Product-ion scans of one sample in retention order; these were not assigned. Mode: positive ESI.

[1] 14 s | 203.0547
peakList = {114.0648: 100, 84.0793: 77, 128.0689: 70, 123.0778: 58, 95.0589: 37, 110.0688: 36, 84.0438: 31, 102.0537: 31, 158.0773: 30, 174.9837: 29, 98.0592: 25, 142.0861: 24, 86.0581: 24, 138.9616: 23, 156.0657: 23, 158.1268: 22, 131.0563: 21, 70.0639: 20}

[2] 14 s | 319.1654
peakList = {158.0912: 100, 84.0800: 59, 116.0696: 54, 110.0699: 50, 175.1178: 50, 274.1387: 50, 204.0972: 40, 229.1223: 35, 301.1502: 34, 129.1032: 32, 256.1276: 31, 136.9301: 31, 112.0853: 31, 144.0642: 30, 70.0642: 30, 130.0877: 29, 114.0648: 26, 128.0692: 26}

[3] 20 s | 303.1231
peakList = {257.1108: 100, 194.0799: 65, 176.0705: 51, 84.0798: 46, 148.0750: 42, 221.0926: 39, 239.1016: 31, 177.1011: 29, 152.0689: 28, 195.1115: 20, 203.0794: 18, 196.1103: 14, 258.1154: 13, 150.0909: 12, 130.0861: 12, 166.0848: 10, 212.0918: 10, 179.0806: 9}

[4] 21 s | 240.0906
peakList = {140.0332: 100, 122.0229: 86, 112.0377: 85, 94.0285: 62, 84.0796: 13, 126.0652: 10, 110.0699: 9, 150.0539: 9, 123.0455: 8, 179.0538: 8, 175.1218: 8, 181.0964: 8, 220.1001: 7, 137.0429: 7, 101.0573: 7, 194.0855: 6, 202.0876: 6, 111.0450: 6}

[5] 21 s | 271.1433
peakList = {137.0442: 100, 166.0962: 19, 84.0797: 18, 153.0585: 14, 229.1287: 13, 114.0656: 12, 138.0479: 11, 70.0646: 10, 116.0685: 8, 150.0890: 8, 158.0792: 7, 121.0649: 7, 198.0555: 7, 152.0546: 5, 228.1276: 5, 126.0916: 5, 167.0950: 5, 110.0701: 5}

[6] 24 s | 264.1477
peakList = {200.1265: 100, 182.1158: 29, 86.0956: 21, 131.0560: 19, 228.1242: 14, 87.0312: 14, 152.0585: 13, 201.1288: 12, 128.1053: 12, 246.1324: 10, 135.0910: 10, 84.0788: 9, 98.0956: 8, 235.1406: 8, 84.0438: 7, 126.0898: 7, 126.0538: 6, 159.0794: 6}

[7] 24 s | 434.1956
peakList = {169.0951: 100, 201.0689: 48, 323.1550: 40, 127.0858: 39, 240.1686: 31, 306.1271: 31, 272.1391: 25, 392.1756: 24, 198.1586: 21, 416.1757: 20, 257.1969: 17, 273.1426: 16, 374.1675: 16, 267.1781: 16, 110.0720: 15, 112.1092: 15, 151.0856: 14, 173.0755: 13}

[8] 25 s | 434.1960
peakList = {169.0967: 100, 201.0677: 65, 323.1559: 41, 127.0851: 31, 159.0578: 25, 392.1792: 23, 416.1742: 20, 240.1704: 19, 183.1112: 18, 324.1590: 18, 267.1816: 17, 374.1642: 16, 257.1923: 16, 306.1251: 15, 347.1579: 14, 127.1243: 13, 72.0790: 12, 272.1436: 11}

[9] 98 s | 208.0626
peakList = {162.0534: 100, 144.0440: 37, 134.0585: 24, 84.9587: 10, 176.9805: 10, 116.0491: 8, 158.9696: 6, 132.9268: 5, 163.0583: 5}

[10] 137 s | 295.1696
peakList = {195.1117: 100, 133.0737: 28, 101.0569: 13, 136.0747: 10, 186.9208: 7, 196.1153: 7, 158.9276: 6, 177.1007: 6, 230.9295: 5, 131.0000: 4, 107.0587: 4}

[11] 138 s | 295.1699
peakList = {195.1111: 100, 133.0752: 37, 196.1153: 14, 84.9591: 7, 177.0983: 6, 121.0730: 6, 158.9257: 5, 129.1000: 4, 91.0527: 3, 83.0485: 3, 176.9383: 3, 101.0564: 3, 214.9126: 3}

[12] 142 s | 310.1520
peakList = {146.0262: 100, 100.0197: 22, 104.9998: 13, 260.9316: 7, 84.0799: 7, 148.0232: 7, 147.0276: 5, 264.1377: 4, 110.0695: 4, 292.1319: 4, 86.9908: 4, 120.0787: 4, 220.9123: 4, 161.0091: 4}

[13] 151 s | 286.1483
peakList = {186.0894: 100, 170.0915: 15, 280.9430: 10, 146.0594: 10, 84.9577: 8, 187.0925: 7, 262.9223: 7, 118.0630: 7, 216.0999: 7, 110.0714: 7, 147.0622: 6, 145.0823: 6, 84.0807: 6, 158.0939: 6, 83.0486: 6, 168.0802: 5, 148.0700: 5}

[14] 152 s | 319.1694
peakList = {219.1116: 100, 119.0596: 34, 220.1125: 15, 105.0682: 13, 84.0788: 10, 185.1067: 8, 256.1356: 8, 248.0225: 8, 121.0985: 8, 110.0715: 8, 145.0995: 7, 83.0452: 7}

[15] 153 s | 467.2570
peakList = {362.2090: 100, 425.2440: 44, 318.2179: 41, 423.2575: 40, 191.1170: 24, 296.1586: 19, 426.2435: 16, 363.2105: 16, 379.2738: 14, 381.2511: 14, 252.1704: 14, 380.2188: 14, 84.0804: 9, 319.2174: 9, 405.2533: 9, 201.1245: 8, 379.2367: 8, 193.1321: 8}

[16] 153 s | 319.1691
peakList = {219.1118: 100, 119.0598: 12, 110.0708: 7, 120.0790: 6, 201.1222: 5, 220.1106: 4, 123.0805: 3, 86.0963: 3, 91.0545: 3, 83.0466: 3, 131.0839: 3, 212.0938: 3, 231.1264: 3}

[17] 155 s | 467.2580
peakList = {362.2061: 100, 425.2383: 58, 318.2174: 34, 423.2658: 28, 380.2169: 28, 363.2108: 26, 191.1176: 22, 379.2726: 19, 381.2498: 18, 84.0795: 16, 296.1620: 16, 426.2507: 15, 252.1713: 15, 201.1215: 14, 116.0663: 14, 275.1727: 13, 155.1164: 10, 142.0818: 9}

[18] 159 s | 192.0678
peakList = {146.0583: 100, 128.0481: 86, 132.0435: 19, 118.0636: 9, 147.0621: 8, 129.0499: 7, 107.0471: 6, 91.0547: 5, 84.9589: 4, 104.0465: 3}

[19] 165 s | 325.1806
peakList = {225.1230: 100, 207.1111: 87, 307.1647: 48, 126.0531: 39, 125.0699: 30, 226.1260: 23, 124.0636: 17, 163.0863: 16, 84.0814: 11, 136.0719: 10, 208.1154: 8, 174.0707: 7, 70.0627: 7, 150.0902: 7, 83.0486: 6, 95.0577: 6, 277.1112: 6, 262.9242: 6}

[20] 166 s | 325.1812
peakList = {225.1216: 100, 207.1124: 94, 307.1629: 29, 84.0792: 24, 86.0952: 20, 101.0585: 19, 126.0562: 19, 226.1248: 17, 138.0777: 14, 70.0641: 14, 130.1217: 13, 208.1140: 13, 125.0707: 12, 124.0594: 11, 130.0843: 11, 184.0283: 10, 224.1167: 10, 159.0920: 9}

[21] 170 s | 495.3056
peakList = {466.2718: 100, 350.1719: 55, 478.2699: 54, 112.1098: 40, 452.2596: 36, 155.1175: 34, 467.2682: 32, 129.1384: 27, 421.2118: 26, 116.0688: 20, 225.0928: 18, 197.1291: 16, 136.0714: 16, 358.1469: 16, 479.2674: 15, 100.0744: 15, 171.0735: 14, 306.1446: 14}

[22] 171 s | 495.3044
peakList = {466.2675: 100, 478.2655: 58, 452.2514: 57, 421.2125: 41, 467.2725: 40, 453.2485: 25, 350.1780: 24, 225.0922: 21, 479.2810: 19, 129.1008: 19, 251.1355: 18, 155.1183: 17, 128.0708: 17, 129.1363: 16, 422.2150: 16, 130.0498: 15, 116.0670: 15, 110.0704: 15}

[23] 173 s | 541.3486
peakList = {191.0698: 100, 377.2556: 63, 129.1369: 31, 248.1283: 23, 112.1103: 19, 319.1972: 17, 151.0741: 16, 362.2385: 13, 192.0730: 12, 393.2872: 12, 378.2585: 12, 360.2273: 12, 303.1688: 12, 155.1192: 11, 277.1960: 11, 351.2702: 10, 524.3172: 10, 143.1179: 9}

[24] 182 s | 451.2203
peakList = {451.2172: 100, 393.2062: 21, 84.0792: 6, 170.0558: 5, 120.0781: 5, 102.0544: 5, 175.1203: 4, 144.0998: 4, 285.0904: 4, 255.0818: 4, 264.0971: 4, 303.0934: 4, 213.1212: 4, 301.1458: 4, 345.2081: 4, 366.1596: 4}

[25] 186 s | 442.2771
peakList = {206.1172: 100, 277.1924: 20, 84.0791: 12, 107.0483: 12, 220.1319: 11, 357.0974: 11, 294.2187: 10, 156.0728: 9, 86.0950: 9, 223.1406: 8, 84.0441: 8, 183.1487: 8, 205.1344: 8, 207.1201: 8, 257.1103: 8, 169.1002: 8, 120.0799: 8, 110.0694: 7}

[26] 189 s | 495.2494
peakList = {437.2329: 100, 210.1286: 47, 223.1520: 45, 438.2328: 44, 86.0944: 43, 211.1302: 34, 116.0674: 27, 120.0817: 27, 85.0654: 26, 155.0805: 25, 166.0927: 25, 382.2376: 25, 229.1191: 25, 365.1522: 24, 173.1256: 24}

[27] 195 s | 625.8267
peakList = {623.0314: 100, 622.0286: 45, 624.0329: 19, 541.0087: 11, 540.0040: 7, 477.9876: 6, 393.9689: 4, 475.9929: 3, 559.0129: 3, 476.9938: 2, 413.9771: 2, 478.9919: 2, 415.9729: 2, 558.0138: 2, 455.9890: 2, 289.9410: 2, 542.0145: 2, 351.9604: 2}

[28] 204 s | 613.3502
peakList = {613.3412: 100, 147.1117: 4, 84.0792: 4, 485.1424: 3, 86.0950: 3, 312.1407: 3, 116.0694: 2}

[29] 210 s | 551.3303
peakList = {146.0808: 100, 248.1284: 87, 387.2458: 71, 84.0798: 46, 86.0947: 46, 361.2575: 40, 120.0786: 40, 130.0830: 38, 129.1007: 35, 249.1262: 34, 116.0711: 34, 248.0677: 34, 333.1092: 32, 129.0711: 31, 179.0677: 31}

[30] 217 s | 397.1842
peakList = {234.1478: 100, 216.1365: 17, 192.1361: 14, 148.0731: 11, 176.1059: 10, 235.1507: 9, 150.0893: 3, 164.1054: 3, 217.1416: 3, 193.1423: 2, 149.0104: 2, 163.0996: 2, 130.9998: 2, 181.1050: 2, 191.1291: 2, 188.1047: 2, 204.1047: 2, 121.0649: 2}

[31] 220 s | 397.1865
peakList = {234.1476: 100, 192.1366: 20, 216.1374: 15, 150.0915: 14, 395.2469: 14, 130.9991: 13, 357.0756: 12, 235.1512: 12, 148.0752: 9, 130.0851: 9, 176.1098: 8, 203.0822: 8, 128.0643: 7, 135.0808: 6, 84.0815: 6, 165.0914: 6, 133.9682: 5, 239.0829: 5}

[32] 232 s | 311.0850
peakList = {156.0753: 100, 156.0100: 40, 108.0431: 35, 92.0485: 18, 245.1019: 13, 218.0218: 11, 154.0598: 10, 173.0572: 8, 155.0676: 7, 157.0780: 6, 230.0784: 5, 141.0523: 3, 127.0499: 3, 125.0569: 2, 157.0126: 2, 93.0529: 2, 110.0579: 2, 109.0462: 2}

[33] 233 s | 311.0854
peakList = {156.0756: 100, 108.0432: 39, 156.0101: 37, 92.0483: 25, 245.1020: 12, 154.0597: 10, 218.0217: 9, 173.0572: 8, 155.0672: 7, 157.0781: 6, 230.0791: 5, 141.0521: 5, 127.0489: 4, 125.0571: 3, 157.0130: 2, 109.0466: 2, 93.0532: 2, 158.0061: 1}

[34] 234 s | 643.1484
peakList = {333.0617: 100, 542.2523: 22, 334.0643: 19, 543.2557: 10, 335.0616: 4, 602.0292: 4, 544.2567: 3, 311.0815: 2, 355.0481: 2, 387.1866: 2, 585.2578: 1}

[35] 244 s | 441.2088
peakList = {177.0532: 100, 145.0275: 46, 265.1501: 17, 178.0553: 8, 144.0784: 7, 266.1546: 6, 117.0320: 5, 211.1028: 5, 137.0591: 5, 244.1233: 5, 146.0304: 5}

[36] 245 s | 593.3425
peakList = {468.2487: 100, 343.1647: 99, 593.3339: 91, 344.1711: 83, 345.1803: 79, 470.2628: 37, 469.2537: 32, 591.3173: 27, 467.2398: 23, 346.1833: 18, 471.2689: 15, 166.0848: 10, 466.2367: 9, 554.2497: 8, 180.1006: 8, 271.1440: 6, 285.1588: 5, 126.0913: 5}

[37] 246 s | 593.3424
peakList = {344.1718: 100, 343.1647: 97, 468.2486: 28, 345.1764: 24, 469.2555: 17, 470.2613: 7, 591.3168: 7, 467.2415: 5, 466.2335: 4, 346.1797: 3, 285.1564: 2, 471.2657: 2, 271.1452: 1, 325.1537: 1, 126.0909: 1}

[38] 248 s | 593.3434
peakList = {343.1652: 100, 344.1714: 85, 468.2484: 18, 345.1747: 17, 591.3168: 15, 469.2545: 11, 466.2330: 6, 467.2404: 4, 470.2623: 3, 346.1770: 3, 285.1587: 1, 301.1528: 1, 471.2631: 1, 325.1535: 1}

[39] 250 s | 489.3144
peakList = {233.1638: 100, 261.1594: 37, 120.0794: 35, 229.1524: 29, 116.0693: 20, 86.0952: 19, 234.1661: 16, 262.1645: 8, 156.0791: 6, 288.9261: 4}

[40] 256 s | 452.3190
peakList = {110.0698: 100, 156.0766: 38, 406.3057: 29, 407.3034: 18, 408.3165: 13, 450.2889: 10, 95.0580: 7}

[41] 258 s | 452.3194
peakList = {110.0698: 100, 156.0751: 70, 406.3011: 55, 407.3111: 26, 408.3231: 25, 157.0784: 21, 111.0743: 19, 95.0837: 13, 387.2586: 9}

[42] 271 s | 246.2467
peakList = {124.0848: 100, 228.2297: 97, 88.0757: 85, 202.2150: 72, 84.9600: 64, 106.0825: 57, 130.9992: 29, 168.9798: 29, 244.2046: 27}

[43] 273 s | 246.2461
peakList = {228.2311: 100, 88.0761: 43, 124.0854: 41, 106.0851: 24, 184.2069: 16}

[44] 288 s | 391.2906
peakList = {355.2622: 100, 159.1164: 55, 161.1310: 33, 147.1150: 30, 173.1299: 24, 133.0997: 23, 145.1003: 22, 195.1360: 22, 119.0845: 19, 185.1308: 19, 356.2653: 18, 135.1147: 18, 199.1468: 17, 337.2521: 17, 177.1274: 16, 149.1334: 16, 213.1626: 14, 227.1805: 13}

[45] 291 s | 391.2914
peakList = {355.2619: 100, 161.1308: 40, 159.1151: 40, 337.2510: 32, 147.1174: 31, 135.1139: 25, 199.1454: 24, 173.1321: 24, 145.0995: 21, 109.1001: 21, 185.1294: 20, 356.2657: 18, 207.1352: 16, 175.1475: 16, 255.2077: 16, 149.1321: 15, 160.1177: 14, 213.1606: 14}

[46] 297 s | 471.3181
peakList = {431.2784: 100, 447.2412: 44, 429.2314: 29, 432.2808: 23, 448.2435: 18, 355.2632: 15, 131.0838: 14, 159.1143: 11, 435.2453: 10, 430.2305: 9, 419.2324: 9, 446.7769: 9, 411.2140: 8, 449.2459: 8, 465.2466: 8, 373.2654: 8, 446.2761: 7, 433.2795: 7}

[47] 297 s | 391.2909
peakList = {389.2490: 100, 355.2632: 86, 159.1158: 54, 147.1151: 23, 337.2516: 23, 133.0997: 22, 356.2646: 21, 145.0998: 20, 199.1463: 20, 161.1315: 18, 173.1313: 17, 373.2706: 15, 105.0688: 14, 213.1620: 14, 119.0847: 13, 135.1155: 12, 160.1191: 12, 131.0840: 11}

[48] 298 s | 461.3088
peakList = {337.1760: 100, 274.1430: 44, 130.0846: 31, 338.1775: 24, 275.1441: 24, 208.0953: 23, 393.2343: 22, 84.0805: 15, 292.1556: 9, 133.0632: 8, 255.1678: 8, 375.2350: 7, 394.2357: 7, 291.1705: 6, 218.1534: 6, 330.2115: 6, 342.2089: 5, 147.1138: 5}

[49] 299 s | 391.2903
peakList = {389.2505: 100, 355.2638: 91, 159.1159: 67, 147.1155: 36, 173.1310: 32, 337.2510: 27, 145.0984: 24, 161.1299: 22, 133.0997: 22, 105.0694: 21, 119.0850: 20, 199.1474: 16, 213.1622: 15, 107.0835: 13, 356.2651: 13, 135.1152: 11, 177.1255: 11, 121.1005: 11}

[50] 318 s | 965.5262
peakList = {507.1302: 100, 435.0993: 33}

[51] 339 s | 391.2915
peakList = {309.2568: 100, 145.0993: 48, 355.2633: 47, 310.2624: 22, 337.2522: 21, 149.1315: 20, 215.1775: 19, 199.1466: 17, 161.1308: 13, 201.1620: 12, 147.1163: 12, 319.2422: 11, 133.0993: 11, 373.2711: 10, 159.1162: 8, 227.1762: 8, 245.1495: 8, 107.0853: 8}

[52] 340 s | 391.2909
peakList = {309.2560: 100, 145.0996: 51, 355.2609: 38, 215.1793: 22, 149.1315: 21, 199.1467: 20, 159.1147: 19, 337.2516: 17, 310.2589: 14, 161.1322: 12, 227.1836: 11, 356.2691: 11, 201.1596: 11, 147.1144: 10, 319.2429: 10, 213.1617: 9, 185.1309: 9, 373.2740: 8}

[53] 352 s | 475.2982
peakList = {417.2849: 100, 125.0590: 42, 418.2950: 42, 397.7631: 36}

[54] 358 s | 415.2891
peakList = {357.2780: 100, 413.2344: 70, 413.2678: 50, 391.1478: 45, 358.2783: 36, 119.0830: 35, 337.1136: 32, 135.1147: 31, 395.2246: 28, 93.0683: 28, 95.0833: 27, 112.9893: 27}

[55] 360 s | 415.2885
peakList = {413.2638: 100, 409.1584: 14, 119.0835: 12, 357.2920: 11, 355.1236: 10, 229.1930: 10, 109.0967: 9, 355.2537: 9, 235.1712: 8, 298.8639: 8}

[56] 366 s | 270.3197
peakList = {186.2207: 100, 102.1259: 20, 184.2046: 12, 187.2247: 9, 85.1009: 4, 188.9138: 2}

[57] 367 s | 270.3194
peakList = {186.2208: 100, 184.2047: 15, 102.1260: 12, 187.2250: 7, 103.1267: 3}

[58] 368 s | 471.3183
peakList = {203.1421: 100, 217.1634: 67, 218.1599: 53, 95.0828: 50, 171.1154: 42, 121.0988: 37, 173.1383: 37, 203.1734: 35}

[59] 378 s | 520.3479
peakList = {184.0716: 100, 104.1058: 18, 86.0954: 9, 124.9974: 8, 258.1080: 7, 502.3288: 7, 185.0751: 7, 481.3272: 5, 105.1072: 4, 337.2742: 2, 482.3306: 2, 503.3384: 2}

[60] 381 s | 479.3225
peakList = {423.1696: 100, 405.1597: 90, 162.9164: 64, 406.1653: 46, 165.1341: 44, 424.8447: 44, 158.9586: 43}

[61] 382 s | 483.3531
peakList = {481.3286: 100, 480.3198: 18, 405.1680: 11, 461.1870: 10, 363.1540: 8}

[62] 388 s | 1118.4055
peakList = {644.0109: 100, 497.3591: 39, 645.0125: 14, 498.3642: 13, 646.0139: 4, 499.3586: 3, 515.3765: 1}

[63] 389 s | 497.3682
peakList = {184.0721: 100, 104.1049: 20, 313.2735: 9, 478.3257: 7, 124.9985: 7, 86.0955: 4, 495.3413: 4, 479.3125: 3, 185.0752: 3, 109.0992: 3, 495.3005: 3}

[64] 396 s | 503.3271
peakList = {503.3203: 100, 445.3110: 11, 501.3033: 5, 446.3210: 4, 465.3417: 2, 177.0069: 2, 96.0873: 2}

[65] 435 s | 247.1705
peakList = {124.0858: 100, 148.0879: 16, 165.1117: 16, 107.0580: 8, 167.9217: 5}

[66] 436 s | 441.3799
peakList = {163.1469: 100, 203.1784: 90, 95.0843: 82, 229.1937: 78, 161.1309: 75, 135.1152: 67, 133.0993: 66, 147.1157: 63, 175.1467: 62, 215.1781: 62, 149.1308: 61, 121.0997: 61, 189.1624: 54, 423.3605: 54, 119.0845: 52, 107.0840: 47, 201.1621: 46, 159.1152: 41}

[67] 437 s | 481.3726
peakList = {481.3655: 100, 423.3631: 18, 163.1477: 14, 175.1473: 14, 149.1313: 12, 203.1791: 12, 161.1318: 12, 177.1617: 12, 95.0847: 11, 121.0994: 11, 441.3768: 10, 135.1157: 10, 215.1774: 9, 221.1875: 9, 147.1151: 9, 217.1929: 9, 219.1727: 8, 201.1626: 8}

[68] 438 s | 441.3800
peakList = {163.1466: 100, 203.1783: 83, 161.1311: 79, 95.0840: 77, 135.1156: 75, 229.1942: 75, 175.1472: 71, 121.0999: 68, 149.1310: 67, 107.0844: 67, 133.1001: 67, 215.1786: 62, 109.0995: 53, 147.1157: 53, 201.1624: 49, 189.1625: 48, 159.1160: 47, 423.3611: 47}

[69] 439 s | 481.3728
peakList = {135.1151: 100, 423.3600: 99, 203.1791: 95, 189.1605: 78, 107.0849: 75, 149.1308: 71, 163.1456: 70, 95.0856: 65, 229.1957: 65, 175.1478: 60, 161.1322: 57, 441.3785: 56, 123.1138: 46, 147.1151: 46, 247.2055: 46, 109.1001: 45, 219.1723: 45, 119.0835: 39}

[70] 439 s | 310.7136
peakList = {240.1614: 100, 231.1565: 69, 135.1149: 19, 93.0682: 15, 249.1691: 15, 95.0846: 13, 109.0984: 11, 121.0999: 11, 211.1402: 10, 159.1142: 10, 258.1784: 10, 107.0832: 10, 81.0699: 10, 147.1171: 9, 203.1803: 9, 149.1314: 8, 187.1489: 8, 161.1318: 7}

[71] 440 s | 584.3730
peakList = {561.3463: 100, 562.3511: 29, 579.3582: 27, 543.3384: 25, 563.3474: 12, 580.3638: 12, 558.0219: 6, 335.9947: 4}

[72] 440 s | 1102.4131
peakList = {644.0129: 100, 481.3631: 24, 645.0125: 15, 482.3705: 10, 646.0189: 3, 483.3712: 2}

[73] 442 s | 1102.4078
peakList = {644.0099: 100, 481.3619: 40, 645.0145: 11, 482.3674: 11, 646.0089: 4, 499.3729: 4}

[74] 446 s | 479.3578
peakList = {245.1909: 100, 439.3551: 94, 219.1718: 66, 135.1159: 61, 149.1306: 57, 273.2207: 54, 421.3435: 49, 175.1458: 42, 173.1326: 37, 271.2052: 35, 139.1104: 35, 227.1767: 34, 440.3628: 34, 95.0862: 31, 159.1172: 30, 285.2191: 29, 201.1633: 29, 121.0998: 28}

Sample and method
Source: Mus musculus
Instrument: maXis
Preparation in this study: Samples extracted in 1:1 methanol/water with sulfamethazine, homogenized, dried and resuspended with sulfadimethoxine; C18 reversed-phase UHPLC-MS/MS on a Q-Exactive.
Sample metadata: treatment: activating DREADD virus with C21; material: feces; time: day 1 of C21; genotype: TH-Cre
Repository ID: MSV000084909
